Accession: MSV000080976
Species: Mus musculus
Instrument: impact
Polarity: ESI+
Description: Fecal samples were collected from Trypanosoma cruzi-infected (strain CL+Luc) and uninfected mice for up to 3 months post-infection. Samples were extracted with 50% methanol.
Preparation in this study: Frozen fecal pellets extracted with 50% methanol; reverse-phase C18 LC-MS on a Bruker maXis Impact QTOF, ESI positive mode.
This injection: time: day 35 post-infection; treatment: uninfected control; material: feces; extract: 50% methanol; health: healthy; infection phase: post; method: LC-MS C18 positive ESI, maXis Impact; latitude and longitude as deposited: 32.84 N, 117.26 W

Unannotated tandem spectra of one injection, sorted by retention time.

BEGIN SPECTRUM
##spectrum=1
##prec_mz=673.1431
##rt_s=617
m/z, INTENSITY (%)
671.439, 100
117.095, 43
175.137, 39
447.297, 32
389.254, 31
108.089, 27
157.127, 27
505.336, 26
417.267, 24
563.378, 23
446.286, 22
233.178, 21
475.306, 19
503.320, 19
621.418, 18
504.326, 18
331.215, 17
87.049, 17
115.079, 17
449.274, 16
371.245, 15
END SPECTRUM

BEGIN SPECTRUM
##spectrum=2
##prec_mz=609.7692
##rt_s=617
m/z, INTENSITY (%)
389.254, 100
505.336, 73
175.136, 63
108.089, 57
447.291, 55
233.179, 51
563.380, 46
117.095, 44
438.295, 42
313.201, 41
186.129, 38
87.049, 37
448.299, 35
157.128, 32
331.212, 31
564.386, 31
99.085, 30
496.336, 26
END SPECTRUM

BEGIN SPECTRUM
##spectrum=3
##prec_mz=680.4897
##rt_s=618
m/z, INTENSITY (%)
447.293, 100
439.281, 88
389.255, 72
438.289, 68
678.450, 65
175.136, 58
410.257, 58
497.321, 57
380.247, 56
468.799, 56
409.271, 55
505.329, 52
468.304, 52
117.095, 52
439.785, 47
677.450, 44
658.447, 42
381.240, 41
678.120, 40
438.794, 39
391.229, 38
563.374, 37
431.280, 37
621.416, 36
624.096, 36
313.202, 35
351.228, 35
526.350, 33
467.808, 32
496.327, 31
467.311, 31
526.841, 31
177.115, 30
678.943, 29
99.085, 29
449.271, 29
END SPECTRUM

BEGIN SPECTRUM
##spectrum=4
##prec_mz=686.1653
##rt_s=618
m/z, INTENSITY (%)
682.789, 100
683.126, 98
682.454, 78
683.457, 35
389.254, 25
447.296, 24
117.095, 24
684.471, 23
682.699, 22
505.336, 19
682.948, 18
467.308, 17
679.462, 17
175.136, 17
468.301, 17
621.420, 16
439.281, 14
563.378, 14
526.346, 14
497.820, 14
555.364, 13
683.206, 13
683.798, 12
449.278, 11
507.317, 11
683.982, 11
623.403, 10
END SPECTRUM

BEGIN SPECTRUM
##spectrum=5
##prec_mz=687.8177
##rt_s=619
m/z, INTENSITY (%)
685.213, 100
447.292, 89
684.964, 77
684.714, 67
117.095, 62
389.253, 61
621.419, 61
685.961, 56
505.335, 55
681.443, 53
175.136, 52
563.379, 49
468.302, 45
380.248, 44
685.462, 44
438.289, 42
684.466, 41
672.790, 40
133.089, 39
497.322, 39
381.240, 38
186.128, 38
555.368, 38
409.269, 37
410.259, 36
673.116, 34
439.283, 34
467.312, 33
685.717, 33
497.824, 32
END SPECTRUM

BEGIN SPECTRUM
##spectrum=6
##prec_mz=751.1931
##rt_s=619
m/z, INTENSITY (%)
749.528, 100
175.136, 68
702.471, 62
99.085, 59
117.094, 57
708.218, 55
108.091, 52
673.121, 46
679.463, 45
708.466, 45
736.485, 42
737.499, 41
447.299, 39
133.089, 38
731.827, 37
540.355, 37
475.308, 36
702.147, 36
687.461, 36
710.476, 35
748.486, 35
748.825, 34
157.124, 34
233.178, 34
166.133, 33
446.282, 32
525.357, 32
621.430, 32
115.081, 31
389.249, 31
710.726, 31
483.812, 30
END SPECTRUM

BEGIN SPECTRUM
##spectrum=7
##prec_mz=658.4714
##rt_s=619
m/z, INTENSITY (%)
117.096, 100
656.674, 55
447.292, 51
656.425, 46
656.929, 45
175.136, 45
621.421, 44
505.336, 42
157.126, 41
655.463, 40
563.378, 40
108.090, 40
389.252, 38
137.112, 35
87.049, 35
157.106, 32
453.296, 30
654.963, 29
409.266, 27
347.208, 25
233.179, 25
313.204, 24
419.264, 24
115.080, 24
END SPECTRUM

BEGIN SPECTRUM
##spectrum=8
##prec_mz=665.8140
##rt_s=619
m/z, INTENSITY (%)
663.449, 100
663.199, 96
662.948, 86
663.701, 51
663.952, 28
504.330, 20
447.293, 20
417.266, 19
389.255, 18
117.094, 17
446.287, 17
409.267, 15
467.311, 15
175.137, 13
438.291, 13
475.307, 12
388.250, 12
446.792, 12
505.334, 12
438.793, 12
405.250, 11
380.247, 11
496.331, 10
99.085, 10
371.240, 10
463.289, 10
663.113, 9
663.780, 9
533.356, 9
359.227, 9
417.766, 9
409.771, 9
563.372, 8
351.229, 8
475.810, 8
621.422, 8
END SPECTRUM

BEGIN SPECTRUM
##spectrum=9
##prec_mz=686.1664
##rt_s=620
m/z, INTENSITY (%)
682.790, 100
683.125, 85
682.454, 63
683.462, 32
684.470, 20
447.294, 17
683.796, 16
175.137, 15
389.250, 14
682.708, 14
439.284, 13
679.462, 12
505.331, 12
497.320, 11
117.094, 11
621.417, 11
468.298, 11
409.268, 11
683.983, 10
157.127, 10
410.262, 9
681.443, 9
683.197, 9
467.309, 9
END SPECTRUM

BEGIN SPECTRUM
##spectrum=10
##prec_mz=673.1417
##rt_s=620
m/z, INTENSITY (%)
447.295, 100
671.444, 85
505.337, 72
563.377, 69
117.096, 62
438.287, 61
621.422, 61
389.251, 60
446.286, 51
475.812, 50
475.308, 45
175.138, 45
405.247, 43
637.417, 40
504.334, 37
388.241, 37
END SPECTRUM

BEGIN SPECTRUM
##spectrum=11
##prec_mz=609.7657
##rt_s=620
m/z, INTENSITY (%)
447.295, 100
505.332, 75
389.252, 72
409.271, 61
438.291, 57
563.375, 56
496.337, 48
117.095, 41
380.248, 40
END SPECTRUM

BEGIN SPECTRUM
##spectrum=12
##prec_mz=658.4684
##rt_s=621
m/z, INTENSITY (%)
447.296, 100
117.095, 92
505.334, 87
389.253, 83
175.137, 80
108.090, 71
424.275, 61
563.376, 61
157.126, 59
621.420, 59
656.926, 54
656.675, 54
467.307, 53
482.318, 49
438.287, 47
477.307, 46
366.230, 45
395.256, 45
656.432, 44
453.297, 44
654.962, 42
233.180, 39
371.240, 39
END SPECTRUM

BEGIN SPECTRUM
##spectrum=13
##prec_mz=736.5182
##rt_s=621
m/z, INTENSITY (%)
733.498, 100
732.997, 95
733.251, 89
99.086, 78
87.051, 66
117.095, 62
115.080, 59
157.127, 59
133.090, 57
175.136, 55
424.276, 54
732.743, 52
468.301, 48
621.427, 44
721.831, 44
732.821, 44
233.180, 44
395.257, 44
682.456, 43
541.355, 42
697.210, 41
719.480, 41
477.307, 41
696.962, 40
388.242, 39
505.345, 39
431.282, 39
734.157, 39
446.288, 39
673.127, 37
END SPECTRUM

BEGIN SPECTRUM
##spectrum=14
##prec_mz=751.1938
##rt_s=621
m/z, INTENSITY (%)
563.369, 100
447.292, 97
133.090, 79
117.095, 77
175.137, 71
621.415, 68
115.081, 62
505.331, 62
679.462, 60
736.164, 59
749.527, 58
99.086, 55
737.497, 54
710.731, 53
467.317, 53
186.129, 53
425.265, 50
389.250, 50
708.461, 48
673.123, 44
476.303, 44
564.378, 43
707.960, 43
87.049, 40
177.118, 40
592.374, 39
157.125, 38
672.794, 38
407.226, 37
736.497, 37
END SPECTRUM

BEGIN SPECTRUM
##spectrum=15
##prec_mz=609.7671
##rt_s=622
m/z, INTENSITY (%)
447.296, 100
389.256, 78
563.383, 74
505.336, 44
117.096, 42
409.270, 41
438.289, 37
496.329, 35
END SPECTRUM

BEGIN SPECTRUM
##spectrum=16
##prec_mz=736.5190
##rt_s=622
m/z, INTENSITY (%)
117.095, 100
733.245, 97
733.001, 78
733.487, 54
732.745, 50
177.116, 50
133.091, 49
453.289, 48
467.309, 48
722.154, 47
395.254, 47
447.296, 46
721.478, 45
721.816, 43
99.087, 43
482.316, 43
621.421, 42
505.332, 41
658.116, 41
483.306, 38
563.370, 38
734.512, 38
END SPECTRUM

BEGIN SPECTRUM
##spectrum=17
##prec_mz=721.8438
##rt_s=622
m/z, INTENSITY (%)
719.473, 100
719.220, 73
702.475, 65
175.137, 58
719.724, 56
718.973, 55
99.086, 55
117.095, 45
679.458, 43
133.090, 42
475.313, 42
157.126, 41
673.132, 40
424.278, 38
115.078, 37
563.372, 36
719.976, 35
505.338, 35
433.279, 34
651.428, 32
673.454, 32
621.419, 31
389.251, 31
388.246, 30
446.288, 30
447.292, 28
366.744, 28
709.471, 27
END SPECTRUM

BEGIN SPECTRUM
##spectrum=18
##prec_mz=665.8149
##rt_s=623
m/z, INTENSITY (%)
663.447, 100
663.200, 94
662.949, 81
663.703, 41
663.952, 28
447.292, 23
664.189, 19
389.252, 18
409.271, 17
475.309, 15
663.777, 14
417.272, 13
380.253, 13
117.096, 13
463.292, 13
505.337, 13
438.795, 12
388.246, 12
504.828, 12
438.290, 11
563.378, 11
359.225, 10
417.769, 10
446.289, 10
533.348, 10
504.331, 9
467.313, 9
347.210, 9
643.771, 9
115.080, 8
351.230, 8
662.449, 8
475.810, 8
133.090, 7
186.127, 7
662.705, 7
END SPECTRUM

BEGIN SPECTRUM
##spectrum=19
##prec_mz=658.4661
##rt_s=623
m/z, INTENSITY (%)
389.251, 100
447.293, 82
563.382, 80
621.423, 76
424.274, 75
505.336, 75
117.096, 71
438.290, 68
409.267, 63
419.266, 63
651.431, 60
453.295, 57
482.319, 57
115.080, 57
313.202, 55
467.309, 49
END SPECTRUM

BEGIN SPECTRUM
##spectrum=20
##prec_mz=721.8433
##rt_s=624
m/z, INTENSITY (%)
117.096, 100
99.086, 80
719.484, 73
175.139, 69
447.294, 69
157.124, 60
505.335, 56
718.966, 51
679.454, 51
446.292, 49
519.340, 48
389.253, 46
417.267, 46
526.347, 45
388.247, 44
233.179, 44
186.129, 43
719.211, 42
432.275, 41
490.313, 41
END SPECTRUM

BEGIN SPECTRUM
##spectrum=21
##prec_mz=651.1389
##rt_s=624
m/z, INTENSITY (%)
649.429, 100
424.274, 47
453.295, 40
447.296, 39
409.272, 36
389.254, 36
511.340, 34
175.138, 31
438.291, 30
467.312, 28
419.264, 27
117.096, 27
380.249, 26
361.221, 25
395.254, 25
482.320, 25
477.304, 25
424.776, 23
482.821, 23
409.772, 23
505.338, 22
496.329, 22
648.772, 21
371.240, 20
366.232, 20
433.282, 19
313.200, 19
540.362, 19
351.227, 18
453.801, 18
157.126, 17
467.814, 17
233.178, 17
157.108, 17
648.440, 17
402.260, 17
END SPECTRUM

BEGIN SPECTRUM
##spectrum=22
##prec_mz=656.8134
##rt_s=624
m/z, INTENSITY (%)
653.442, 100
447.299, 65
505.336, 62
653.776, 61
117.095, 50
438.293, 48
389.254, 47
424.275, 45
621.419, 42
453.295, 40
453.803, 38
409.266, 36
395.251, 35
175.136, 35
654.112, 34
419.264, 33
651.430, 33
361.223, 32
233.179, 32
467.307, 31
563.379, 29
593.387, 29
395.757, 29
653.192, 29
END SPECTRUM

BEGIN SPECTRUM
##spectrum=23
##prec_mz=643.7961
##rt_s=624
m/z, INTENSITY (%)
641.187, 100
640.935, 72
641.434, 67
641.689, 37
447.295, 36
117.094, 31
175.136, 29
108.090, 25
641.934, 23
621.423, 21
389.252, 21
115.080, 20
505.336, 18
233.178, 16
642.176, 16
186.130, 15
402.261, 13
419.261, 13
607.402, 13
157.123, 13
467.310, 13
313.203, 13
433.277, 13
87.050, 13
375.240, 13
603.416, 12
563.373, 11
438.287, 11
518.351, 11
496.332, 11
431.284, 10
END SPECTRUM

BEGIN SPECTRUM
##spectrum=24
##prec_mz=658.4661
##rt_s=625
m/z, INTENSITY (%)
389.252, 100
447.295, 78
482.319, 75
117.096, 65
621.418, 65
438.289, 63
505.338, 61
419.264, 56
409.267, 56
651.430, 56
453.296, 54
409.771, 53
511.339, 51
563.382, 48
175.138, 45
395.254, 45
END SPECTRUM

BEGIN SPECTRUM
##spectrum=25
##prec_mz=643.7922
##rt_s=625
m/z, INTENSITY (%)
641.439, 100
640.937, 85
641.189, 84
641.685, 65
117.094, 39
447.301, 31
563.381, 31
505.335, 28
389.253, 27
175.137, 25
438.292, 25
108.090, 25
642.181, 24
373.242, 24
402.262, 23
607.407, 22
409.269, 22
157.127, 21
433.277, 20
460.310, 20
313.201, 19
380.247, 19
331.209, 19
641.947, 19
489.319, 19
621.417, 19
371.243, 16
87.050, 16
431.279, 16
END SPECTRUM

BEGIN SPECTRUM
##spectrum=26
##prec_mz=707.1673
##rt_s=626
m/z, INTENSITY (%)
705.497, 100
117.096, 53
175.137, 50
704.462, 44
505.337, 44
447.294, 42
389.253, 41
453.295, 41
157.127, 38
468.301, 37
233.179, 37
438.291, 37
108.091, 35
687.797, 35
703.471, 34
467.307, 31
621.417, 30
477.308, 28
431.289, 28
99.086, 28
433.289, 28
475.313, 26
511.329, 26
658.438, 26
END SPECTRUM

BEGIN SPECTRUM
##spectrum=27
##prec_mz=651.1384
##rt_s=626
m/z, INTENSITY (%)
649.426, 100
453.297, 50
447.294, 44
482.318, 40
424.276, 39
389.252, 37
438.290, 35
419.264, 34
496.328, 32
409.269, 32
395.254, 32
366.235, 28
438.791, 27
117.095, 27
460.305, 27
505.338, 26
477.305, 26
313.200, 25
361.223, 24
482.823, 23
99.086, 23
351.228, 23
453.799, 22
402.263, 22
175.139, 22
431.286, 21
380.251, 21
525.356, 21
467.314, 21
621.419, 20
563.380, 20
511.333, 20
371.242, 19
649.100, 18
540.357, 18
648.766, 17
END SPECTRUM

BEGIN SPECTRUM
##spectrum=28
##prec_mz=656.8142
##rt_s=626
m/z, INTENSITY (%)
653.438, 100
653.785, 54
447.294, 43
389.256, 41
175.138, 40
653.681, 33
653.193, 31
438.286, 30
505.338, 29
654.463, 28
380.248, 26
651.428, 25
482.313, 24
654.113, 23
431.275, 22
117.095, 22
621.427, 21
409.270, 19
453.293, 19
453.796, 18
563.374, 18
395.253, 17
489.318, 17
375.234, 16
467.310, 16
482.820, 16
END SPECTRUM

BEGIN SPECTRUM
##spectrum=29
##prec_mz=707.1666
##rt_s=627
m/z, INTENSITY (%)
117.096, 100
705.496, 80
447.293, 63
175.138, 59
389.252, 53
621.421, 50
505.335, 47
439.280, 46
468.302, 44
438.290, 42
679.462, 40
87.049, 40
497.325, 37
157.126, 36
361.226, 32
555.363, 32
431.282, 31
373.240, 31
END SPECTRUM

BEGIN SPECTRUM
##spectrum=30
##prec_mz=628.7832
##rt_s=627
m/z, INTENSITY (%)
117.097, 100
621.413, 98
389.256, 86
505.336, 79
447.292, 69
563.375, 69
175.139, 63
108.092, 63
115.078, 49
137.109, 47
157.126, 44
331.220, 42
625.442, 36
233.177, 33
380.254, 32
619.400, 31
549.361, 30
99.086, 30
429.279, 30
467.315, 30
END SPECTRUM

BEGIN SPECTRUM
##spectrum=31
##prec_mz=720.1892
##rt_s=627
m/z, INTENSITY (%)
716.811, 100
716.477, 87
717.149, 84
717.482, 32
447.295, 23
717.821, 15
117.095, 14
438.290, 12
563.380, 12
621.419, 11
716.147, 10
409.268, 10
389.252, 9
157.127, 9
432.275, 9
577.378, 9
461.296, 9
679.453, 9
490.815, 8
313.203, 8
490.313, 8
115.080, 8
519.339, 8
505.332, 7
548.358, 7
410.268, 7
519.829, 7
END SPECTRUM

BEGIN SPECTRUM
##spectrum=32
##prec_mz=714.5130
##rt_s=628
m/z, INTENSITY (%)
692.470, 100
710.980, 64
692.134, 56
711.481, 53
692.805, 47
710.734, 45
711.232, 40
519.339, 36
461.296, 36
658.113, 35
658.450, 34
490.313, 31
438.287, 30
447.294, 29
432.271, 27
389.257, 27
409.270, 24
712.479, 24
439.285, 24
658.784, 23
380.250, 22
117.094, 22
403.250, 21
435.255, 21
621.415, 21
490.819, 21
133.091, 21
319.171, 20
693.137, 20
374.230, 19
345.211, 19
505.336, 19
711.729, 19
186.128, 18
712.143, 17
563.374, 17
END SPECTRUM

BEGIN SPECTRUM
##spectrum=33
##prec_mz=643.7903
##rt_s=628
m/z, INTENSITY (%)
641.436, 100
641.185, 96
641.927, 64
640.934, 57
642.173, 55
641.683, 51
563.379, 38
117.095, 31
431.282, 30
447.294, 30
489.324, 26
505.338, 26
621.418, 25
389.254, 25
433.279, 22
460.302, 21
491.317, 21
402.258, 20
467.311, 19
373.239, 17
END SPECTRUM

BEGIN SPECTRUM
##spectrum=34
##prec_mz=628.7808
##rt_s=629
m/z, INTENSITY (%)
447.292, 100
117.095, 90
621.417, 85
563.379, 81
389.250, 77
175.140, 75
505.337, 75
313.201, 68
438.794, 49
438.294, 46
496.333, 46
186.128, 41
108.090, 41
87.049, 39
409.770, 38
525.861, 34
371.243, 34
467.321, 33
233.179, 33
409.271, 32
115.080, 31
END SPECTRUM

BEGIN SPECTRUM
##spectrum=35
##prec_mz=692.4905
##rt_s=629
m/z, INTENSITY (%)
688.962, 100
689.218, 94
689.461, 77
447.293, 59
117.095, 38
679.457, 37
175.137, 36
563.378, 35
688.713, 35
505.338, 34
409.269, 33
99.086, 29
438.290, 29
233.178, 27
417.267, 25
621.419, 25
446.790, 25
157.126, 25
389.255, 25
419.262, 25
108.089, 24
460.302, 24
313.202, 23
672.791, 23
675.196, 22
351.230, 22
186.126, 21
433.279, 20
371.244, 20
674.946, 20
END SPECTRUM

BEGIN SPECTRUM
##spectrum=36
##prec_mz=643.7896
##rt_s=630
m/z, INTENSITY (%)
641.929, 100
642.174, 97
641.183, 81
640.935, 64
641.434, 60
641.686, 40
447.292, 30
621.417, 19
505.337, 18
563.380, 18
402.263, 16
431.281, 16
389.254, 15
117.095, 15
460.307, 14
489.323, 13
438.287, 13
433.279, 12
373.240, 12
491.317, 12
607.404, 12
175.137, 12
549.366, 11
518.344, 11
END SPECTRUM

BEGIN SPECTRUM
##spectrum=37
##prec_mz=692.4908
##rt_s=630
m/z, INTENSITY (%)
688.968, 100
689.216, 77
689.469, 77
117.095, 73
447.294, 64
175.137, 60
505.335, 50
389.252, 50
621.419, 47
563.379, 43
405.252, 37
688.708, 36
475.306, 34
157.126, 33
637.411, 33
186.129, 32
417.267, 32
99.086, 32
679.455, 32
467.312, 32
496.333, 31
424.276, 29
END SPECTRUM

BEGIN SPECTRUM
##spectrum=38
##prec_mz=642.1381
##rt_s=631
m/z, INTENSITY (%)
431.283, 100
638.762, 97
447.294, 94
621.416, 90
389.252, 81
460.304, 80
505.336, 72
563.384, 71
638.669, 69
639.095, 66
638.923, 60
409.269, 60
639.435, 58
175.137, 57
438.294, 55
489.328, 54
END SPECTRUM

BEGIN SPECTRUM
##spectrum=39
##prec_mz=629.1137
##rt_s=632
m/z, INTENSITY (%)
447.294, 100
389.252, 89
621.418, 88
505.334, 79
563.379, 79
438.290, 67
117.096, 65
409.270, 65
627.414, 60
380.251, 56
467.312, 55
313.202, 52
496.333, 51
438.792, 42
371.242, 39
END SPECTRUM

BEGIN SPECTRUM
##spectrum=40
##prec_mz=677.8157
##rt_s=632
m/z, INTENSITY (%)
675.198, 100
675.449, 88
674.946, 77
675.699, 52
389.252, 34
117.094, 32
675.948, 24
674.209, 22
108.091, 22
505.335, 21
447.299, 19
482.318, 18
157.128, 17
651.429, 17
175.137, 16
563.377, 16
424.279, 16
453.298, 15
380.249, 15
467.320, 14
477.308, 14
511.335, 14
621.416, 12
233.181, 12
438.293, 12
424.780, 12
674.703, 12
END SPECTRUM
